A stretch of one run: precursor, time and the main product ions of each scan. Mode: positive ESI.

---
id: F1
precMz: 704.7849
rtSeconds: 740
masses: [577.2410, 350.0121, 578.2424, 477.1046, 351.0078, 231.9673, 367.9874, 478.1352, 250.0112, 351.9887]
heights: [999, 830, 252, 235, 190, 146, 73, 68, 41, 27]

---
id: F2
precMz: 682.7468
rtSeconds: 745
masses: [210.0365, 228.0357, 555.2007, 455.0837, 211.0219, 556.1937, 654.3214, 200.0436, 456.0419, 328.0260]
heights: [999, 362, 297, 163, 95, 79, 68, 54, 41, 35]

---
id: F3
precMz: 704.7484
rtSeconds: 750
masses: [577.2296, 350.0304, 477.0977, 578.2234, 351.0220, 232.0275, 368.0421, 478.1089, 579.3022, 249.9930]
heights: [999, 997, 286, 285, 190, 156, 149, 70, 51, 51]

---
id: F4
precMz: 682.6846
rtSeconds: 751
masses: [210.0184, 555.2528, 228.0328, 455.0693, 211.0365, 556.2584, 654.3516, 200.0166, 229.0401, 472.9328]
heights: [999, 380, 360, 213, 102, 93, 66, 63, 37, 30]

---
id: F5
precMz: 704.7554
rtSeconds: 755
masses: [577.2152, 349.9996, 578.2014, 477.1033, 232.0000, 351.0001, 368.0215, 478.1394, 250.0519, 579.1953]
heights: [999, 778, 238, 229, 149, 142, 112, 54, 38, 31]

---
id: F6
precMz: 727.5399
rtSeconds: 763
masses: [682.3911, 683.3228, 210.0784, 435.1547, 453.1505, 228.0608, 455.1517, 555.2143, 454.1182, 436.0803]
heights: [999, 328, 201, 131, 86, 70, 60, 51, 32, 32]

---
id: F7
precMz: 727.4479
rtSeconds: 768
masses: [682.3484, 683.3243, 435.1346, 210.0610, 453.1268, 555.2440, 228.0139, 436.0868, 454.1174, 455.1183]
heights: [999, 296, 196, 190, 107, 74, 68, 65, 37, 36]

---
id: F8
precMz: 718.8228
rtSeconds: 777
masses: [591.2428, 364.0219, 592.2369, 350.0439, 491.1444, 365.0284, 477.1680, 382.0247, 232.0211, 593.2273]
heights: [999, 660, 274, 253, 234, 138, 103, 98, 97, 72]

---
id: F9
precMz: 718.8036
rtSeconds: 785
masses: [591.2435, 364.0296, 592.2445, 350.0304, 491.1757, 365.0140, 246.0099, 232.0082, 477.0929, 351.0308]
heights: [999, 752, 312, 280, 202, 122, 85, 81, 65, 48]

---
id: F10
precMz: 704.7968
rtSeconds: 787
masses: [577.2444, 350.0190, 578.2073, 477.0912, 350.9965, 231.9904, 368.0033, 478.0782, 579.1915, 351.9656]
heights: [999, 861, 341, 275, 184, 136, 104, 79, 54, 38]

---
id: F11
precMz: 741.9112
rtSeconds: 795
masses: [696.3669, 697.2954, 210.0281, 223.9152, 601.3317, 731.1168, 668.2139, 569.2232, 698.4520, 210.9577]
heights: [999, 357, 140, 75, 49, 44, 43, 38, 37, 36]

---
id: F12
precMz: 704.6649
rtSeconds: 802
masses: [349.9697, 577.1915, 578.1995, 477.0844, 350.9921, 232.0142, 368.0140, 478.0361, 579.1697, 563.4028]
heights: [999, 969, 347, 288, 197, 139, 89, 78, 37, 35]

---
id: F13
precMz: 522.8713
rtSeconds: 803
masses: [298.1945, 270.1921, 271.2003, 299.1841, 477.0723, 168.9279, 210.9282, 504.5530, 506.1489, 300.1780]
heights: [999, 879, 152, 113, 111, 79, 76, 67, 57, 52]

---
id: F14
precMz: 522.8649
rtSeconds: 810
masses: [270.1805, 298.1895, 271.1493, 464.2406, 299.2082, 419.0848, 505.1502, 440.9907, 164.0528, 394.0527]
heights: [999, 962, 230, 103, 97, 96, 87, 81, 72, 67]

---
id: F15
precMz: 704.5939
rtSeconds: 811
masses: [577.2093, 349.9836, 578.2003, 231.9760, 477.0616, 350.9556, 367.9525, 369.0041, 478.1650, 351.9890]
heights: [999, 861, 270, 217, 206, 157, 111, 54, 49, 42]

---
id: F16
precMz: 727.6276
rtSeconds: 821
masses: [682.3002, 683.2183, 210.0223, 454.1492, 635.2095, 684.2962, 708.1650, 696.2294, 436.0645, 689.4285]
heights: [999, 380, 215, 106, 76, 75, 67, 64, 62, 50]

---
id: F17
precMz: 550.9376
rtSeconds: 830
masses: [298.2529, 386.2406, 299.2328, 535.3696, 531.1846, 296.1785, 200.9595, 432.1476, 470.1472, 423.2095]
heights: [999, 139, 137, 85, 73, 69, 68, 68, 60, 58]

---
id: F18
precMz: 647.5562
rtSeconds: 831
masses: [527.2249, 528.2728, 567.2646, 529.0974, 565.2604, 408.0007, 238.9082, 422.9075, 379.0552, 253.0842]
heights: [999, 289, 144, 101, 94, 88, 76, 64, 62, 60]

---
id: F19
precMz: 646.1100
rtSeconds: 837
masses: [527.2595, 565.0917, 528.2682, 605.3347, 415.1469, 502.4601, 470.1155, 568.2719, 583.2095, 515.2408]
heights: [999, 146, 144, 117, 105, 86, 85, 81, 76, 65]

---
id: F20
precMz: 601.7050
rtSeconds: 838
masses: [521.0652, 474.0219, 414.9286, 542.2723, 583.5548, 345.0217, 470.2094, 529.2155, 582.5115, 527.2721]
heights: [999, 833, 797, 692, 643, 611, 508, 420, 396, 393]

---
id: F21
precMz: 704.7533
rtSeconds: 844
masses: [577.2122, 349.9832, 578.2360, 350.9925, 477.1039, 367.9504, 231.9474, 352.0484, 478.1142, 603.4596]
heights: [999, 644, 249, 226, 225, 89, 76, 60, 43, 37]

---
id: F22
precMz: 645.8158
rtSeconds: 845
masses: [527.2303, 565.1896, 433.1467, 563.2107, 629.2155, 528.2438, 335.0703, 406.0537, 310.8655, 601.0842]
heights: [999, 629, 233, 208, 199, 180, 170, 169, 163, 149]

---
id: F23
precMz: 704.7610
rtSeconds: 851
masses: [577.2014, 349.9615, 578.1595, 477.1283, 350.9502, 233.0330, 367.9951, 231.9955, 579.2552, 252.9914]
heights: [999, 785, 355, 289, 222, 110, 110, 99, 39, 37]

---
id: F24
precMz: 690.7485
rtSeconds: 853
masses: [571.3186, 572.3349, 350.0241, 563.1648, 577.2025, 607.2502, 350.9104, 368.0076, 395.1780, 564.1218]
heights: [999, 302, 301, 293, 231, 167, 139, 125, 62, 61]

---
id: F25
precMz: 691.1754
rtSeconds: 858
masses: [571.3420, 572.3732, 563.2267, 577.2040, 564.1958, 350.0047, 689.4910, 463.0449, 350.9501, 578.2375]
heights: [999, 321, 302, 296, 217, 215, 128, 112, 111, 95]

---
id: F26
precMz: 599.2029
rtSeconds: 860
masses: [580.3943, 316.9281, 234.9908, 597.6780, 370.9910, 497.1786, 343.0846, 511.3047, 542.3035, 274.8969]
heights: [999, 456, 352, 315, 279, 271, 269, 258, 216, 205]

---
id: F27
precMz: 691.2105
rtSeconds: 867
masses: [571.3105, 563.1633, 572.3191, 350.9473, 689.5109, 350.0140, 577.2457, 336.0428, 353.9906, 463.1336]
heights: [999, 591, 511, 413, 378, 318, 296, 287, 223, 175]

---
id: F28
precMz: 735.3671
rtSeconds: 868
masses: [615.3522, 616.3562, 617.4587, 733.4680, 653.9045, 653.1835, 209.8656, 309.0843, 654.2700, 691.1155]
heights: [999, 486, 183, 151, 106, 72, 68, 63, 63, 62]

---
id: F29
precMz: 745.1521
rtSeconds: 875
masses: [663.3331, 664.3640, 665.3708, 607.2398, 546.2093, 608.3359, 609.1697, 608.1190, 740.8033, 607.0220]
heights: [999, 727, 143, 74, 55, 41, 40, 28, 26, 20]

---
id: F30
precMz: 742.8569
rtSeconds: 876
masses: [663.3646, 664.3458, 607.2661, 608.2933, 665.3484, 609.3365]
heights: [999, 333, 103, 69, 46, 22]

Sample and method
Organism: Fungi
Acquired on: amaZon X
Preparation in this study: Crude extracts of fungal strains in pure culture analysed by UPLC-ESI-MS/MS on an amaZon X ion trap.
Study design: Crude extracts of many fungal strains isolated from plant root endosphere were profiled by UPLC-ESI-MS/MS for chemotaxonomy. Each run is a different strain in pure culture.
Run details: material: crude extract of pure fungal culture; setting: root endosphere isolate; method: UPLC-ESI-MS/MS, amaZon X
Data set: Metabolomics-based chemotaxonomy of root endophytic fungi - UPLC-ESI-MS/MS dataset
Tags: Endophytes, Fungi
